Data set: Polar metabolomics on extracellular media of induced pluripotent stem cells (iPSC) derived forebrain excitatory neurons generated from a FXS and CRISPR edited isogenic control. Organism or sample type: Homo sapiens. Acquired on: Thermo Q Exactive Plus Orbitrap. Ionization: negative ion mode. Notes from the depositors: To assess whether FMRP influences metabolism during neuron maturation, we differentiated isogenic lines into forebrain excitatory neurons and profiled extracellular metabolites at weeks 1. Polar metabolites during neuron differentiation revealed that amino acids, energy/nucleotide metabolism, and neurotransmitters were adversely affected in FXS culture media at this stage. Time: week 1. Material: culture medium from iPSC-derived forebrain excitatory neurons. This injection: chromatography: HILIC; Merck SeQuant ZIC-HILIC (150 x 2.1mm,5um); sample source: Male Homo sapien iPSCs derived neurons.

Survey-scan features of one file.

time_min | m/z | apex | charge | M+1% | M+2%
6.53 | 285.111 | 3.3e4 | - | - | -
6.53 | 245.079 | 3.3e4 | - | - | -
6.53 | 276.101 | 3.3e4 | - | - | -
6.53 | 229.109 | 3.2e4 | - | - | -
6.53 | 310.106 | 3.1e4 | - | - | -
6.53 | 262.085 | 3.1e4 | - | - | -
6.53 | 292.132 | 3.0e4 | - | - | -
6.53 | 258.111 | 3.0e4 | - | - | -
6.55 | 95.979 | 1.8e5 | - | - | -
6.55 | 140.071 | 1.1e5 | - | - | -
6.55 | 289.071 | 8.1e4 | 1 | 7 | 38
6.55 | 132.867 | 7.9e4 | - | - | -
6.55 | 339.200 | 7.7e4 | - | - | -
6.55 | 208.934 | 5.8e4 | - | - | -
6.55 | 297.153 | 5.5e4 | - | - | -
6.55 | 166.017 | 5.2e4 | - | - | -
6.55 | 229.072 | 5.0e4 | - | - | -
6.55 | 157.086 | 4.7e4 | - | - | -
6.55 | 147.044 | 4.4e4 | - | - | -
6.55 | 345.060 | 4.3e4 | - | - | -
6.55 | 240.143 | 3.2e4 | - | - | -
6.55 | 312.172 | 3.0e4 | - | - | -
6.55 | 256.095 | 2.9e4 | - | - | -
6.56 | 346.058 | 4.3e4 | - | - | -
6.58 | 121.087 | 2.3e5 | - | - | -
6.58 | 235.121 | 2.1e5 | - | - | -
6.58 | 238.128 | 1.2e5 | - | - | -
6.58 | 325.184 | 1.1e5 | - | - | -
6.58 | 234.036 | 7.2e4 | - | - | -
6.58 | 246.990 | 5.7e4 | - | - | -
6.58 | 276.109 | 5.4e4 | - | - | -
6.58 | 123.901 | 4.3e4 | - | - | -
6.58 | 126.030 | 3.8e4 | - | - | -
6.58 | 129.018 | 3.7e4 | - | - | -
6.58 | 245.115 | 3.2e4 | - | - | -
6.58 | 300.008 | 3.0e4 | - | - | -
6.60 | 194.043 | 2.3e5 | - | - | -
6.60 | 116.076 | 1.9e5 | - | - | -
6.60 | 116.058 | 1.8e5 | - | - | -
6.60 | 142.086 | 8.8e4 | - | - | -
6.60 | 253.117 | 7.4e4 | - | - | -
6.60 | 78.965 | 4.9e4 | - | - | -
6.60 | 136.990 | 3.6e4 | - | - | -
6.60 | 207.139 | 3.3e4 | - | - | -
6.62 | 220.082 | 1.6e5 | - | - | -
6.62 | 88.039 | 8.7e4 | - | - | -
6.62 | 96.968 | 6.4e4 | - | - | -
6.62 | 117.077 | 6.3e4 | - | - | -
6.62 | 236.093 | 3.6e4 | - | - | -
6.62 | 223.108 | 3.4e4 | - | - | -
6.65 | 194.905 | 5.1e4 | - | - | -
6.65 | 235.134 | 4.0e4 | - | - | -
6.65 | 236.870 | 2.8e4 | - | - | -
6.67 | 144.066 | 7.3e4 | - | - | -
6.67 | 265.148 | 5.5e4 | - | - | -
6.67 | 244.119 | 5.3e4 | - | - | -
6.67 | 245.992 | 4.8e4 | - | - | -
6.67 | 190.062 | 3.8e4 | - | - | -
6.67 | 122.966 | 3.6e4 | - | - | -
6.70 | 328.102 | 6.6e4 | - | - | -
6.70 | 170.118 | 6.3e4 | - | - | -
6.70 | 115.014 | 6.1e4 | - | - | -
6.70 | 130.929 | 5.7e4 | - | - | -
6.70 | 77.968 | 5.6e4 | - | - | -
6.70 | 260.013 | 5.3e4 | - | - | -
6.70 | 158.060 | 5.1e4 | - | - | -
6.70 | 117.045 | 4.8e4 | - | - | -
6.70 | 126.019 | 4.3e4 | - | - | -
6.70 | 122.054 | 3.7e4 | - | - | -
6.70 | 71.012 | 3.5e4 | - | - | -
6.70 | 123.030 | 3.3e4 | - | - | -
6.70 | 288.021 | 4.4e4 | - | - | -
6.72 | 168.033 | 2.3e5 | - | - | -
6.72 | 251.101 | 1.4e5 | - | - | -
6.72 | 114.019 | 1.3e5 | - | - | -
6.72 | 117.019 | 1.1e5 | - | - | -
6.72 | 165.018 | 8.8e4 | - | - | -
6.72 | 148.062 | 8.3e4 | - | - | -
6.72 | 154.047 | 7.3e4 | - | - | -
6.72 | 362.086 | 7.2e4 | 1 | 31 | -
6.72 | 104.024 | 6.5e4 | - | - | -
6.72 | 344.042 | 6.4e4 | - | - | -
6.72 | 108.044 | 5.6e4 | - | - | -
6.72 | 173.957 | 5.1e4 | - | - | -
6.72 | 100.003 | 4.9e4 | - | - | -
6.72 | 325.144 | 4.7e4 | 1 | 9 | -
6.72 | 84.019 | 4.7e4 | - | - | -
6.72 | 187.073 | 4.1e4 | - | - | -
6.72 | 309.092 | 3.5e4 | - | - | -
6.72 | 325.070 | 3.5e4 | - | - | -
6.72 | 134.054 | 3.2e4 | - | - | -
6.72 | 326.188 | 2.8e4 | - | - | -
6.72 | 291.094 | 3.7e4 | - | - | -
6.74 | 116.061 | 2.2e5 | - | - | -
6.74 | 154.946 | 1.9e5 | - | - | -
6.74 | 132.029 | 7.6e4 | - | - | -
6.74 | 156.066 | 6.9e4 | - | - | -
6.74 | 269.099 | 5.6e4 | - | - | -
6.74 | 132.065 | 4.3e4 | - | - | -
6.74 | 187.116 | 3.2e4 | - | - | -
6.74 | 355.187 | 2.9e4 | - | - | -
6.77 | 118.050 | 1.1e5 | - | - | -
6.77 | 165.091 | 1.0e5 | - | - | -
6.77 | 188.023 | 6.6e4 | - | - | -
6.77 | 166.017 | 5.8e4 | - | - | -
6.77 | 339.094 | 5.5e4 | - | - | -
6.77 | 127.075 | 4.6e4 | - | - | -
6.77 | 223.039 | 4.3e4 | - | - | -
6.77 | 285.039 | 4.0e4 | - | - | -
6.77 | 248.054 | 3.3e4 | - | - | -
6.79 | 242.041 | 1.2e5 | - | - | -
6.79 | 96.976 | 1.2e5 | - | - | -
6.79 | 172.046 | 1.1e5 | - | - | -
6.79 | 317.112 | 1.1e5 | 1 | 10 | 4
6.79 | 120.995 | 7.1e4 | - | - | -
6.79 | 192.066 | 6.0e4 | - | - | -
6.79 | 404.105 | 5.3e4 | - | - | -
6.79 | 251.070 | 5.1e4 | - | - | -
6.79 | 373.070 | 3.2e4 | - | - | -
6.81 | 119.072 | 1.6e5 | - | - | -
6.81 | 180.033 | 1.3e5 | - | - | -
6.81 | 139.006 | 1.1e5 | - | - | -
6.81 | 203.013 | 9.6e4 | - | - | -
6.81 | 147.044 | 5.3e4 | - | - | -
6.81 | 220.101 | 4.9e4 | - | - | -
6.81 | 238.025 | 4.7e4 | - | - | -
6.81 | 406.108 | 4.7e4 | - | - | -
6.81 | 308.126 | 4.4e4 | - | - | -
6.81 | 377.086 | 3.8e4 | - | - | -
6.81 | 294.135 | 3.6e4 | - | - | -
6.81 | 252.089 | 3.5e4 | - | - | -
6.81 | 357.092 | 3.2e4 | - | - | -
6.81 | 273.076 | 3.1e4 | - | - | -
6.81 | 292.192 | 3.0e4 | - | - | -
6.84 | 103.998 | 1.1e5 | - | - | -
6.84 | 223.073 | 1.1e5 | - | - | -
6.84 | 227.104 | 8.6e4 | - | - | -
6.84 | 119.043 | 6.2e4 | - | - | -
6.84 | 170.081 | 5.9e4 | - | - | -
6.84 | 264.100 | 5.7e4 | - | - | -
6.84 | 189.041 | 5.3e4 | - | - | -
6.84 | 369.110 | 4.7e4 | - | - | -
6.84 | 231.100 | 4.7e4 | - | - | -
6.84 | 296.127 | 4.6e4 | - | - | -
6.84 | 167.107 | 4.3e4 | - | - | -
6.84 | 97.162 | 4.3e4 | - | - | -
6.84 | 241.120 | 3.5e4 | - | - | -
6.84 | 536.133 | 3.2e4 | - | - | -
6.84 | 407.255 | 3.2e4 | - | - | -
6.84 | 254.116 | 3.0e4 | - | - | -
6.84 | 261.111 | 3.0e4 | - | - | -
6.84 | 228.052 | 3.0e4 | - | - | -
6.86 | 391.155 | 2.5e5 | 1 | 22 | 5
6.86 | 354.032 | 2.2e5 | - | - | -
6.86 | 267.066 | 1.8e5 | - | - | -
6.86 | 138.022 | 1.2e5 | - | - | -
6.86 | 221.154 | 9.2e4 | - | - | -
6.86 | 185.111 | 8.8e4 | - | - | -
6.86 | 150.055 | 7.5e4 | - | - | -
6.86 | 427.086 | 5.6e4 | 1 | 16 | -
6.86 | 333.077 | 4.7e4 | - | - | -
6.86 | 106.043 | 4.6e4 | - | - | -
6.87 | 508.163 | 4.8e4 | - | - | -
6.87 | 608.163 | 3.7e4 | 1 | 32 | -
6.89 | 405.105 | 2.0e5 | - | - | -
6.89 | 117.019 | 1.7e5 | - | - | -
6.89 | 163.039 | 1.6e5 | - | - | -
6.89 | 114.018 | 1.5e5 | - | - | -
6.89 | 199.073 | 1.4e5 | - | - | -
6.89 | 142.040 | 1.2e5 | - | - | -
6.89 | 389.143 | 9.6e4 | 1 | 12 | -
6.89 | 119.049 | 8.7e4 | - | - | -
6.89 | 586.180 | 8.5e4 | 1 | 30 | -
6.89 | 197.082 | 8.2e4 | - | - | -
6.89 | 153.030 | 7.4e4 | - | - | -
6.89 | 108.044 | 6.9e4 | - | - | -
6.89 | 251.105 | 6.4e4 | - | - | -
6.89 | 108.032 | 6.1e4 | - | - | -
6.89 | 218.068 | 5.8e4 | - | - | -
6.89 | 236.105 | 5.8e4 | - | - | -
6.89 | 254.104 | 5.5e4 | - | - | -
6.89 | 399.097 | 5.1e4 | 1 | 19 | -
6.89 | 162.055 | 4.8e4 | - | - | -
6.89 | 112.050 | 4.7e4 | - | - | -
6.89 | 227.093 | 4.5e4 | - | - | -
6.89 | 226.084 | 4.5e4 | - | - | -
6.89 | 227.068 | 4.4e4 | - | - | -
6.89 | 248.079 | 4.4e4 | - | - | -
6.89 | 235.073 | 4.3e4 | 1 | 12 | -
6.89 | 234.099 | 4.0e4 | - | - | -
6.89 | 226.092 | 3.9e4 | - | - | -
6.89 | 245.104 | 3.5e4 | - | - | -
6.89 | 317.100 | 3.4e4 | - | - | -
6.89 | 253.050 | 3.4e4 | - | - | -
6.89 | 225.078 | 3.4e4 | - | - | -
6.89 | 260.115 | 3.1e4 | - | - | -
6.89 | 564.184 | 2.9e4 | 1 | 38 | -
6.89 | 594.211 | 5.5e4 | 1 | 25 | -
6.89 | 270.111 | 3.8e4 | - | - | -
6.89 | 250.085 | 3.2e4 | - | - | -
